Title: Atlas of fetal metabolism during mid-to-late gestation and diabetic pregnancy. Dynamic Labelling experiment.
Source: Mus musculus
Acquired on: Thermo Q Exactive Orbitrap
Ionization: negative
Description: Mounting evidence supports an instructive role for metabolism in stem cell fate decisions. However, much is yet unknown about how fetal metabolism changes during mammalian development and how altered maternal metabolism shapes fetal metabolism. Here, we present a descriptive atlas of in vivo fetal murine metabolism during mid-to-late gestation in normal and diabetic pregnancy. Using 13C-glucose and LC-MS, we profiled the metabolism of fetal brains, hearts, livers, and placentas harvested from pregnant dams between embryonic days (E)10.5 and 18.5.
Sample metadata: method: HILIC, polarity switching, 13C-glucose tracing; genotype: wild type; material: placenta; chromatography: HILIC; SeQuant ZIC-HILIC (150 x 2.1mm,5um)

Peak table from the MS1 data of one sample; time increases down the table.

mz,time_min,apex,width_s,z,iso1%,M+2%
105.0648,7.98,1.1e5,16,-,-,-
338.0652,7.98,1.1e5,16,-,-,-
357.1327,7.98,9.6e4,19,1,33,-
339.0686,7.98,9.3e4,12,-,-,-
469.0880,7.98,8.4e4,12,-,-,-
250.0189,7.98,6.1e4,19,-,-,-
319.0935,7.98,5.7e4,12,-,-,-
250.0924,7.98,4.9e4,12,-,-,-
179.9960,7.98,3.4e4,35,-,-,-
293.0984,7.98,3.0e4,25,-,-,-
200.0553,7.98,2.9e4,35,-,-,-
189.0393,7.98,1.9e4,35,-,-,-
311.1679,7.98,1.8e4,42,-,-,-
247.0927,8.03,2.3e5,16,1,16,-
453.1005,8.03,2.2e5,13,-,-,-
322.0721,8.03,1.7e5,16,-,-,-
134.0341,8.03,1.6e5,22,-,-,-
302.0015,8.03,1.6e5,13,-,-,-
390.9804,8.03,9.3e4,26,-,-,-
304.1142,8.03,8.6e4,13,-,-,-
372.9696,8.03,8.4e4,22,-,-,-
287.9860,8.03,5.3e4,16,-,-,-
625.1579,8.03,4.9e4,13,-,-,-
327.9961,8.03,4.2e4,16,-,-,-
443.1393,8.03,3.5e4,76,-,-,-
371.9732,8.03,2.5e4,28,-,-,-
171.9990,8.03,1.5e4,29,-,-,-
294.0506,8.08,1.5e5,13,-,-,-
294.9926,8.08,6.2e4,74,-,-,-
423.0285,8.08,5.9e4,16,-,-,-
308.0621,8.08,5.4e4,13,-,-,-
533.1340,8.08,5.4e4,13,-,-,-
336.0593,8.08,3.7e4,13,-,-,-
216.1343,8.08,3.5e4,13,-,-,-
217.0150,8.08,2.4e4,45,-,-,-
84.0077,8.08,2.1e4,45,-,-,-
127.9975,8.08,2.0e4,51,-,-,-
272.8826,8.14,2.0e5,13,-,-,-
195.9048,8.14,1.2e5,13,-,-,-
115.9193,8.14,1.2e5,16,-,-,-
266.0041,8.14,1.2e5,13,-,-,-
99.9244,8.14,7.4e4,13,-,-,-
117.9273,8.14,6.4e4,22,-,-,-
213.0159,8.14,5.1e4,19,-,-,-
301.9650,8.14,3.4e4,16,-,-,-
89.0424,8.19,2.2e5,16,-,-,-
122.9839,8.19,2.0e5,19,-,-,-
168.0418,8.19,1.2e5,22,-,-,-
152.0105,8.19,9.5e4,19,-,-,-
90.0458,8.19,8.6e4,22,-,-,-
474.1449,8.19,8.5e4,16,1,40,-
221.0657,8.19,7.0e4,25,-,-,-
315.0953,8.19,6.2e4,16,-,-,-
95.9604,8.19,5.4e4,19,-,-,-
410.0974,8.19,5.3e4,29,-,-,-
148.0432,8.19,4.3e4,22,-,-,-
280.0351,8.19,4.1e4,12,-,-,-
250.0486,8.19,3.4e4,19,-,-,-
226.0475,8.19,2.4e4,12,-,-,-
136.9608,8.19,2.1e4,19,-,-,-
374.0845,8.19,2.0e4,12,-,-,-
225.0636,8.19,1.9e4,12,-,-,-
228.0688,8.19,1.3e4,16,-,-,-
288.0523,8.24,2.3e5,16,-,-,-
337.0773,8.24,2.0e5,16,1,24,13
272.0535,8.24,1.9e5,16,-,-,-
289.0556,8.24,1.7e5,16,-,-,-
343.0901,8.24,1.4e5,12,-,-,-
247.0385,8.24,1.2e5,22,1,19,-
329.0593,8.24,1.2e5,12,-,-,-
174.0318,8.24,1.1e5,16,-,-,-
155.0142,8.24,1.1e5,19,-,-,-
174.0332,8.24,1.0e5,12,-,-,-
177.0498,8.24,7.5e4,16,-,-,-
480.1819,8.24,7.3e4,16,-,-,-
316.1139,8.24,7.1e4,12,-,-,-
196.0216,8.24,7.0e4,12,-,-,-
142.0497,8.24,6.6e4,25,-,-,-
290.0591,8.24,6.5e4,12,-,-,-
183.0398,8.24,6.3e4,16,-,-,-
520.1427,8.24,6.2e4,12,-,-,-
309.0308,8.24,6.1e4,12,-,-,-
382.0993,8.24,5.7e4,16,-,-,-
156.0175,8.24,5.4e4,16,-,-,-
526.1509,8.24,5.0e4,12,-,-,-
284.0380,8.24,4.8e4,12,-,-,-
175.0366,8.24,4.8e4,12,-,-,-
174.0496,8.24,4.8e4,12,-,-,-
283.1042,8.24,4.5e4,12,-,-,-
343.1165,8.24,4.4e4,12,-,-,-
346.0381,8.24,4.1e4,12,-,-,-
182.0422,8.24,3.4e4,12,-,-,-
113.0343,8.24,3.3e4,22,-,-,-
236.0030,8.24,3.2e4,12,-,-,-
331.0127,8.24,3.1e4,12,-,-,-
178.0532,8.24,3.1e4,16,-,-,-
96.9916,8.24,2.5e4,16,-,-,-
305.0791,8.24,2.5e4,19,-,-,-
169.0606,8.24,2.4e4,19,-,-,-
205.9594,8.24,2.3e4,12,-,-,-
139.0500,8.24,1.9e4,12,-,-,-
364.0489,8.24,1.7e4,12,-,-,-
278.0038,8.24,1.3e4,12,-,-,-
236.0766,8.29,2.1e5,16,-,-,-
428.0560,8.29,1.5e5,12,-,-,-
194.0035,8.29,8.2e4,16,-,-,-
243.0477,8.29,3.6e4,31,-,-,-
456.1031,8.29,3.3e4,12,-,-,-
349.1191,8.29,3.1e4,19,-,-,-
125.8986,8.29,2.8e4,35,-,-,-
180.9507,8.29,2.6e4,19,-,-,-
132.8664,8.29,2.3e4,32,-,-,-
195.0402,8.29,2.1e4,16,-,-,-
321.0729,8.29,1.9e4,12,-,-,-
251.0777,8.29,1.8e4,12,-,-,-
108.0203,8.29,1.6e4,35,-,-,-
253.0857,8.29,1.6e4,19,-,-,-
295.0191,8.34,2.4e5,12,-,-,-
217.0819,8.34,9.8e4,16,-,-,-
260.0227,8.34,6.7e4,19,-,-,-
152.9792,8.34,4.4e4,19,-,-,-
244.0324,8.34,3.8e4,22,-,-,-
306.0489,8.34,3.5e4,12,-,-,-
88.0107,8.34,3.4e4,48,-,-,-
118.9501,8.34,3.3e4,29,-,-,-
484.1248,8.34,3.3e4,12,-,-,-
130.9972,8.34,3.0e4,32,-,-,-
240.1426,8.34,1.4e4,16,-,-,-
141.0543,8.34,1.2e4,22,-,-,-
197.9568,8.40,2.7e4,42,-,-,-
308.0980,8.40,2.6e4,13,-,-,-
259.9839,8.40,2.4e4,13,-,-,-
269.0883,8.40,2.4e4,16,-,-,-
112.0107,8.40,2.1e4,22,-,-,-
286.0127,8.40,2.0e4,22,-,-,-
188.9849,8.40,1.7e4,20,-,-,-
215.0662,8.40,1.6e4,22,-,-,-
196.9279,8.40,1.5e4,19,-,-,-
296.0372,8.45,1.9e5,16,-,-,-
198.0526,8.45,9.7e4,13,-,-,-
224.0224,8.45,9.7e4,16,-,-,-
198.9531,8.45,9.4e4,51,-,-,-
192.9869,8.45,9.2e4,13,-,-,-
247.0926,8.45,6.7e4,13,-,-,-
232.9237,8.45,6.1e4,32,-,-,-
122.9662,8.45,5.1e4,29,-,-,-
280.9022,8.45,3.6e4,20,-,-,-
298.9127,8.45,3.6e4,23,-,-,-
208.9336,8.45,3.4e4,13,-,-,-
228.9309,8.45,3.3e4,16,-,-,-
302.0848,8.45,3.2e4,13,-,-,-
144.0288,8.45,2.5e4,16,-,-,-
320.8946,8.45,2.1e4,16,-,-,-
259.0121,8.45,1.6e4,13,-,-,-
229.0709,8.45,1.4e4,16,-,-,-
154.9460,8.51,2.4e5,23,-,-,-
193.0269,8.51,1.5e5,16,-,-,-
122.0234,8.51,1.4e5,16,-,-,-
248.9829,8.51,1.3e5,13,-,-,-
416.0254,8.51,1.2e5,13,-,-,-
211.0003,8.51,1.2e5,19,-,-,-
212.9616,8.51,1.1e5,16,-,-,-
166.0133,8.51,1.0e5,13,-,-,-
258.9203,8.51,1.0e5,32,-,-,-
326.9601,8.51,9.2e4,13,-,-,-
571.0806,8.51,8.4e4,13,-,-,-
445.9737,8.51,7.7e4,13,-,-,-
698.1856,8.51,6.4e4,13,-,-,-
296.0856,8.51,6.1e4,13,-,-,-
206.0457,8.51,5.3e4,32,-,-,-
185.0556,8.51,5.3e4,32,-,-,-
215.0462,8.51,4.5e4,29,-,-,-
211.9988,8.51,3.9e4,13,-,-,-
173.9562,8.51,3.8e4,26,-,-,-
162.9591,8.51,3.1e4,13,-,-,-
140.9768,8.51,3.1e4,26,-,-,-
84.0441,8.51,3.0e4,13,-,-,-
328.9242,8.51,2.9e4,32,-,-,-
150.9932,8.51,2.8e4,16,-,-,-
257.9239,8.51,2.8e4,29,-,-,-
204.0503,8.51,2.6e4,36,-,-,-
188.9382,8.51,2.6e4,16,-,-,-
155.9455,8.51,2.3e4,26,-,-,-
174.9535,8.51,2.2e4,16,-,-,-
204.9122,8.51,2.2e4,16,-,-,-
166.0605,8.51,1.9e4,29,-,-,-
259.9200,8.51,1.9e4,13,-,-,-
94.9824,8.51,1.7e4,16,-,-,-
160.9608,8.51,1.6e4,13,-,-,-
132.9221,8.51,1.3e4,13,-,-,-
336.8976,8.56,7.2e4,23,-,-,-
276.9309,8.56,4.3e4,29,-,-,-
220.9352,8.56,3.7e4,26,-,-,-
194.9387,8.56,3.1e4,20,-,-,-
250.9469,8.56,2.8e4,35,-,-,-
406.9010,8.56,2.7e4,26,-,-,-
116.9582,8.56,1.9e4,42,-,-,-
230.0214,8.56,1.8e4,13,-,-,-
253.0492,8.62,2.4e5,16,-,-,-
401.0047,8.62,1.4e5,13,1,21,-
